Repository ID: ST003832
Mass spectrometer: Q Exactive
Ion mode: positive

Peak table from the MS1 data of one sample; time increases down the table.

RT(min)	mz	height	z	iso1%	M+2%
5.77	231.124	9.2e4	-	-	-
5.77	395.173	8.9e4	-	-	-
5.77	452.176	7.2e4	-	-	-
5.77	74.087	6.1e4	-	-	-
5.77	361.156	4.5e4	-	-	-
5.77	250.941	4.3e4	-	-	-
5.80	231.097	3.3e5	-	-	-
5.80	199.180	2.0e5	-	-	-
5.80	339.139	1.4e5	-	-	-
5.80	588.194	1.2e5	-	-	-
5.80	524.142	1.1e5	-	-	-
5.80	517.180	1.0e5	-	-	-
5.80	207.061	9.3e4	-	-	-
5.80	80.049	7.3e4	-	-	-
5.80	280.102	6.2e4	-	-	-
5.80	155.045	4.9e4	-	-	-
5.80	514.312	4.8e4	-	-	-
5.82	277.103	4.4e5	1	15	-
5.82	130.050	4.1e5	-	-	-
5.82	132.107	2.8e5	-	-	-
5.82	138.122	1.7e5	-	-	-
5.82	133.099	1.7e5	-	-	-
5.82	132.142	1.7e5	-	-	-
5.82	141.123	1.2e5	-	-	-
5.82	152.043	8.8e4	-	-	-
5.82	497.187	8.4e4	-	-	-
5.82	289.102	7.3e4	-	-	-
5.82	118.050	6.6e4	-	-	-
5.82	501.063	5.6e4	-	-	-
5.82	445.039	5.3e4	-	-	-
5.85	91.107	1.8e5	-	-	-
5.85	185.165	1.3e5	-	-	-
5.85	231.108	1.1e5	-	-	-
5.85	214.071	5.7e4	-	-	-
5.85	125.090	5.6e4	-	-	-
5.85	87.093	5.1e4	-	-	-
5.87	392.118	3.7e5	1	18	-
5.87	132.098	2.2e5	-	-	-
5.87	132.061	1.5e5	-	-	-
5.87	195.038	1.2e5	-	-	-
5.87	512.105	1.0e5	-	-	-
5.87	330.161	9.2e4	-	-	-
5.87	116.071	9.1e4	-	-	-
5.87	101.071	7.5e4	-	-	-
5.87	168.069	6.5e4	-	-	-
5.87	498.145	5.9e4	-	-	-
5.87	392.099	5.6e4	-	-	-
5.87	105.954	5.5e4	-	-	-
5.87	175.090	5.3e4	-	-	-
5.87	152.071	5.2e4	-	-	-
5.87	509.166	4.8e4	-	-	-
5.90	205.082	2.6e5	-	-	-
5.90	90.055	2.3e5	-	-	-
5.90	189.087	1.9e5	-	-	-
5.90	180.146	1.6e5	-	-	-
5.90	139.114	1.4e5	-	-	-
5.90	409.077	1.2e5	-	-	-
5.90	161.092	1.1e5	-	-	-
5.90	382.133	9.9e4	-	-	-
5.90	85.028	8.4e4	-	-	-
5.90	126.101	7.9e4	-	-	-
5.90	324.092	7.5e4	-	-	-
5.90	129.077	7.0e4	-	-	-
5.90	310.113	6.5e4	-	-	-
5.90	217.070	6.3e4	-	-	-
5.90	160.097	5.8e4	-	-	-
5.90	193.144	5.5e4	-	-	-
5.90	180.095	4.9e4	-	-	-
5.92	415.028	2.2e5	-	-	-
5.92	328.120	1.3e5	-	-	-
5.92	150.053	1.0e5	-	-	-
5.92	121.084	7.1e4	-	-	-
5.92	583.157	6.5e4	-	-	-
5.92	576.157	6.1e4	-	-	-
5.92	95.060	5.3e4	-	-	-
5.94	156.029	1.6e5	-	-	-
5.94	128.101	1.4e5	-	-	-
5.94	132.081	1.4e5	-	-	-
5.94	74.060	1.0e5	-	-	-
5.94	170.060	8.3e4	-	-	-
5.94	513.145	8.2e4	-	-	-
5.94	164.092	8.0e4	-	-	-
5.94	164.067	8.0e4	-	-	-
5.94	354.066	8.0e4	-	-	-
5.94	126.066	7.3e4	-	-	-
5.94	414.032	5.3e4	-	-	-
5.94	134.074	5.2e4	-	-	-
5.94	253.006	5.1e4	-	-	-
5.94	174.113	4.7e4	-	-	-
5.97	245.027	2.8e5	-	-	-
5.97	113.046	2.4e5	-	-	-
5.97	146.060	2.4e5	-	-	-
5.97	323.144	2.2e5	-	-	-
5.97	166.071	2.1e5	-	-	-
5.97	292.113	2.1e5	-	-	-
5.97	159.092	1.9e5	-	-	-
5.97	156.078	1.7e5	-	-	-
5.97	322.106	1.2e5	-	-	-
5.97	156.124	1.1e5	-	-	-
5.97	221.092	1.1e5	-	-	-
5.97	221.121	9.6e4	-	-	-
5.97	213.087	8.2e4	-	-	-
5.97	394.097	7.7e4	-	-	-
5.97	153.058	7.5e4	-	-	-
5.97	437.010	6.5e4	-	-	-
5.97	245.076	5.8e4	-	-	-
5.97	418.141	5.7e4	-	-	-
5.97	456.099	5.5e4	-	-	-
5.97	111.059	5.4e4	-	-	-
5.97	189.196	4.8e4	-	-	-
5.99	198.104	1.2e5	-	-	-
5.99	157.065	7.7e4	-	-	-
5.99	279.046	5.8e4	-	-	-
5.99	352.104	5.1e4	-	-	-
6.02	84.044	2.6e5	-	-	-
6.02	240.071	2.3e5	-	-	-
6.02	155.075	2.3e5	-	-	-
6.02	560.144	1.6e5	-	-	-
6.02	615.183	1.6e5	-	-	-
6.02	72.044	1.6e5	-	-	-
6.02	131.082	1.5e5	-	-	-
6.02	151.058	1.4e5	-	-	-
6.02	107.065	1.3e5	-	-	-
6.02	215.131	1.3e5	-	-	-
6.02	157.079	1.2e5	-	-	-
6.02	182.190	1.1e5	-	-	-
6.02	86.060	1.1e5	-	-	-
6.02	217.118	1.1e5	-	-	-
6.02	432.056	7.8e4	-	-	-
6.02	108.060	7.1e4	-	-	-
6.02	626.177	7.0e4	-	-	-
6.02	542.135	7.0e4	-	-	-
6.02	388.048	6.3e4	-	-	-
6.02	74.023	6.2e4	-	-	-
6.02	412.126	5.7e4	-	-	-
6.04	137.045	4.5e5	-	-	-
6.04	410.073	4.3e5	1	17	-
6.04	428.084	4.2e5	-	-	-
6.04	618.059	3.9e5	-	-	-
6.04	140.044	3.9e5	-	-	-
6.04	250.092	3.5e5	-	-	-
6.04	512.142	3.4e5	-	-	-
6.04	221.113	3.3e5	-	-	-
6.04	444.043	3.0e5	-	-	-
6.04	157.072	2.8e5	-	-	-
6.04	558.146	2.7e5	-	-	-
6.04	215.066	2.7e5	-	-	-
6.04	115.050	2.6e5	-	-	-
6.04	384.077	2.6e5	-	-	-
6.04	275.087	2.4e5	-	-	-
6.04	566.158	2.4e5	-	-	-
6.04	366.066	2.2e5	-	-	-
6.04	383.093	2.2e5	-	-	-
6.04	294.081	2.1e5	-	-	-
6.04	144.081	1.8e5	-	-	-
6.04	440.084	1.7e5	-	-	-
6.04	529.154	1.5e5	-	-	-
6.04	251.087	1.4e5	-	-	-
6.04	143.045	1.4e5	-	-	-
6.04	276.071	1.4e5	-	-	-
6.04	433.039	1.2e5	-	-	-
6.04	185.056	1.2e5	-	-	-
6.04	427.087	1.2e5	-	-	-
6.04	321.092	1.1e5	-	-	-
6.04	263.087	1.1e5	-	-	-
6.04	312.092	1.1e5	-	-	-
6.04	426.033	1.0e5	-	-	-
6.04	444.119	1.0e5	-	-	-
6.04	484.146	9.7e4	-	-	-
6.04	511.144	8.6e4	-	-	-
6.04	134.031	7.9e4	-	-	-
6.04	354.103	7.6e4	-	-	-
6.04	594.153	7.6e4	-	-	-
6.04	565.161	7.3e4	-	-	-
6.04	534.133	7.2e4	-	-	-
6.04	320.078	7.0e4	-	-	-
6.04	392.062	7.0e4	-	-	-
6.04	205.087	6.3e4	-	-	-
6.04	306.081	5.6e4	-	-	-
6.04	163.075	5.0e4	-	-	-
6.04	199.071	4.0e4	-	-	-
6.07	572.162	1.7e5	-	-	-
6.07	249.119	1.2e5	-	-	-
6.07	548.148	8.1e4	-	-	-
6.07	473.264	7.3e4	-	-	-
6.07	343.063	5.9e4	-	-	-
6.07	285.125	5.8e4	-	-	-
6.07	284.294	5.4e4	-	-	-
6.07	261.000	5.0e4	-	-	-
6.09	119.082	1.8e5	-	-	-
6.09	237.196	7.8e4	-	-	-
6.09	102.051	6.6e4	-	-	-
6.09	608.169	6.5e4	-	-	-
6.09	588.140	5.1e4	-	-	-
6.09	203.082	4.4e4	-	-	-
6.09	95.060	4.4e4	-	-	-
6.12	204.106	4.2e5	-	-	-
6.12	408.113	1.8e5	-	-	-
6.12	540.137	1.3e5	-	-	-
6.12	156.020	1.0e5	-	-	-
